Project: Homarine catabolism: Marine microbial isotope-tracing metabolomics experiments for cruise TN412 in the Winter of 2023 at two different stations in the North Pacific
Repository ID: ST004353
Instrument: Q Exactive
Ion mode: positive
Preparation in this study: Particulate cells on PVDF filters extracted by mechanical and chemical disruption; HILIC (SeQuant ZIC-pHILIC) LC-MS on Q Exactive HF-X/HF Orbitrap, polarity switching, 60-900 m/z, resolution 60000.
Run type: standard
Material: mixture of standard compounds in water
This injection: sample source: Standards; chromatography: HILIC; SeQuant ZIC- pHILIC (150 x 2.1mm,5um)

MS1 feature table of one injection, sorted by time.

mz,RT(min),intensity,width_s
195.025,15.70,1.3e5,12
400.244,15.70,2.3e4,43
235.056,15.71,6.4e4,9
260.002,15.71,2.3e4,12
253.016,15.73,6.8e4,10
292.996,15.73,2.7e4,11
125.108,15.73,2.3e4,50
122.072,15.76,2.2e4,51
97.089,15.77,2.2e4,45
101.028,15.79,3.0e4,5
103.087,15.80,3.0e4,24
233.981,15.82,2.3e4,29
116.989,15.87,6.7e4,9
216.095,15.87,5.2e4,17
77.039,15.87,4.7e4,10
95.050,15.88,1.4e5,32
229.073,15.90,2.4e4,8
60.058,15.91,3.4e4,9
457.924,15.91,2.7e4,7
232.984,15.91,2.5e4,29
279.046,15.93,5.3e4,15
149.060,15.93,2.8e4,26
101.028,15.93,2.6e4,12
297.057,15.95,3.3e4,8
132.966,15.95,2.4e4,16
222.113,15.95,2.2e4,46
83.018,15.96,4.6e4,54
256.030,15.98,5.2e4,13
102.034,15.99,3.6e4,10
439.995,16.01,3.3e4,23
140.082,16.02,2.4e4,23
112.062,16.05,4.9e4,16
100.040,16.05,2.4e4,69
353.981,16.05,2.3e4,62
122.097,16.05,2.3e4,7
543.942,16.07,2.8e4,76
456.959,16.07,2.4e4,78
139.988,16.10,2.3e4,120
77.039,16.12,4.2e4,10
280.002,16.12,2.8e4,55
733.853,16.12,2.6e4,52
95.050,16.13,1.3e5,8
397.972,16.13,3.0e4,49
101.028,16.13,2.9e4,18
116.002,16.18,4.7e4,11
650.884,16.18,2.9e4,23
112.051,16.20,2.8e4,19
165.113,16.20,2.6e4,27
151.112,16.20,2.2e4,52
74.061,16.21,9.5e4,225
80.050,16.21,8.9e4,88
199.992,16.21,2.3e4,24
142.996,16.23,2.5e4,23
182.078,16.26,2.9e4,12
95.050,16.27,1.5e5,10
115.123,16.27,4.7e4,149
603.894,16.27,2.9e4,100
480.940,16.27,2.7e4,30
259.009,16.27,2.6e4,43
101.060,16.27,2.3e4,31
500.949,16.29,3.9e4,72
93.070,16.30,7.0e4,144
199.006,16.30,2.7e4,10
94.546,16.32,1.2e5,46
242.020,16.32,5.3e4,98
142.002,16.34,9.2e4,75
141.005,16.34,8.6e4,75
712.879,16.34,2.6e4,7
524.897,16.34,2.6e4,18
475.935,16.34,2.5e4,53
354.099,16.34,2.5e4,35
183.036,16.34,2.4e4,22
60.058,16.37,3.7e4,33
167.107,16.37,2.8e4,10
327.001,16.37,2.7e4,203
368.098,16.37,2.7e4,33
143.107,16.41,2.2e4,12
94.546,16.43,1.2e5,27
227.018,16.46,9.6e4,445
307.957,16.46,2.5e4,123
95.050,16.47,1.3e5,11
143.040,16.47,7.4e4,103
498.951,16.47,5.9e4,161
438.998,16.47,2.7e4,61
525.894,16.47,2.4e4,43
255.985,16.49,2.3e4,22
649.883,16.51,3.7e4,50
626.910,16.54,2.8e4,48
140.021,16.55,2.2e4,16
77.039,16.57,4.7e4,25
125.096,16.57,2.3e4,33
199.181,16.60,3.5e4,7
192.954,16.60,2.4e4,4
229.073,16.60,2.4e4,34
496.918,16.60,2.2e4,47
605.893,16.63,2.5e4,52
166.050,16.66,2.3e4,24
95.050,16.68,1.5e5,11
146.081,16.68,3.0e4,27
181.122,16.68,2.8e4,38
